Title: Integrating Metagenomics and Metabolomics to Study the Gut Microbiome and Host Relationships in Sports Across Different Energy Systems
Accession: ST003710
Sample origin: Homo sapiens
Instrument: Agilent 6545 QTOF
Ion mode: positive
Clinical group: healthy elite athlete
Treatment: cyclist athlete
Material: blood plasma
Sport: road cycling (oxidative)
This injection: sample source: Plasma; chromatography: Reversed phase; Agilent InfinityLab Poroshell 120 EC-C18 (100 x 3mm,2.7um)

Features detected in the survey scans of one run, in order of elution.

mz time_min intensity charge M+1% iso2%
392.280 9.17 2.0e3 - - -
102.091 9.17 1.4e3 - - -
268.264 9.19 2.5e3 - - -
212.237 9.19 1.2e3 - - -
388.306 9.20 3.1e3 1 37 -
389.270 9.20 1.6e3 - - -
251.128 9.22 5.1e3 - - -
139.039 9.22 2.2e3 - - -
105.034 9.22 1.7e3 - - -
378.241 9.24 5.9e3 - - -
135.044 9.24 4.4e3 - - -
153.055 9.24 4.1e3 - - -
360.230 9.24 1.7e3 - - -
365.172 9.24 1.4e3 - - -
223.133 9.24 1.4e3 - - -
222.112 9.24 1.3e3 - - -
286.144 9.25 5.3e3 1 13 -
237.112 9.27 5.1e3 - - -
255.123 9.27 3.0e3 - - -
311.185 9.27 2.6e3 - - -
965.613 9.28 1.4e3 - - -
350.987 9.28 1.2e3 - - -
304.285 9.30 5.3e3 - - -
251.001 9.30 1.8e3 - - -
366.265 9.30 1.7e3 - - -
76.943 9.30 1.3e3 - - -
62.963 9.30 1.2e3 - - -
540.366 9.32 2.7e3 - - -
316.285 9.32 2.1e3 - - -
106.942 9.32 1.8e3 - - -
174.992 9.32 1.5e3 - - -
272.259 9.35 1.9e3 - - -
116.070 9.35 1.2e3 - - -
458.348 9.37 7.1e3 1 25 -
90.948 9.37 5.5e3 - - -
316.248 9.37 4.9e3 - - -
122.055 9.37 1.3e3 - - -
1023.236 9.42 7.3e3 - - -
1023.590 9.42 4.1e3 1 37 -
1023.002 9.42 1.8e3 - - -
1090.187 9.42 1.4e3 - - -
520.340 9.42 1.3e3 - - -
80.940 9.42 1.3e3 - - -
1087.376 9.43 7.7e3 1 29 -
1078.939 9.43 6.1e3 2 113 -
1087.565 9.43 4.3e3 1 60 -
1078.876 9.43 3.6e3 2 178 -
1087.629 9.43 3.2e3 1 71 -
258.279 9.43 3.1e3 - - -
966.554 9.43 2.8e3 - - -
966.398 9.43 2.5e3 - - -
416.215 9.43 2.3e3 - - -
1090.499 9.43 2.1e3 - - -
1026.296 9.43 1.8e3 - - -
702.341 9.43 1.5e3 - - -
585.374 9.43 1.5e3 - - -
1019.002 9.43 1.4e3 - - -
1080.372 9.43 1.2e3 2 82 -
1015.762 9.45 7.6e3 - - -
1023.417 9.45 7.1e3 1 27 -
1079.397 9.45 6.9e3 - - -
1023.299 9.45 6.5e3 1 25 -
1087.003 9.45 6.1e3 2 99 -
1023.475 9.45 6.0e3 - - -
1015.648 9.45 5.3e3 - - -
1086.939 9.45 4.9e3 2 140 -
1079.562 9.45 4.4e3 1 38 32
1016.060 9.45 4.0e3 - - -
1023.534 9.45 3.6e3 1 31 -
966.617 9.45 3.6e3 - - -
1071.060 9.45 3.5e3 - - -
1023.122 9.45 3.4e3 - - -
966.507 9.45 3.0e3 - - -
1016.118 9.45 2.9e3 - - -
1023.646 9.45 2.4e3 - - -
959.552 9.45 2.4e3 - - -
1086.872 9.45 2.2e3 - - -
1015.471 9.45 2.2e3 - - -
1090.562 9.45 2.1e3 - - -
1018.760 9.45 2.1e3 - - -
1080.357 9.45 2.0e3 3 104 -
1082.492 9.45 2.0e3 - - -
1080.619 9.45 2.0e3 - - -
1086.815 9.45 1.9e3 1 77 -
1090.633 9.45 1.8e3 - - -
1082.557 9.45 1.8e3 - - -
1090.744 9.45 1.6e3 - - -
1025.647 9.45 1.5e3 - - -
1090.426 9.45 1.4e3 - - -
966.339 9.45 1.3e3 3 201 -
1079.821 9.45 1.3e3 - - -
1080.867 9.45 1.3e3 1 60 78
1016.237 9.45 1.3e3 - - -
1089.438 9.45 1.2e3 - - -
1078.999 9.47 6.9e3 2 115 -
1023.357 9.47 6.6e3 - - -
1015.883 9.47 5.2e3 - - -
357.279 9.47 4.6e3 1 32 -
1016.001 9.47 4.5e3 - - -
1015.712 9.47 4.0e3 - - -
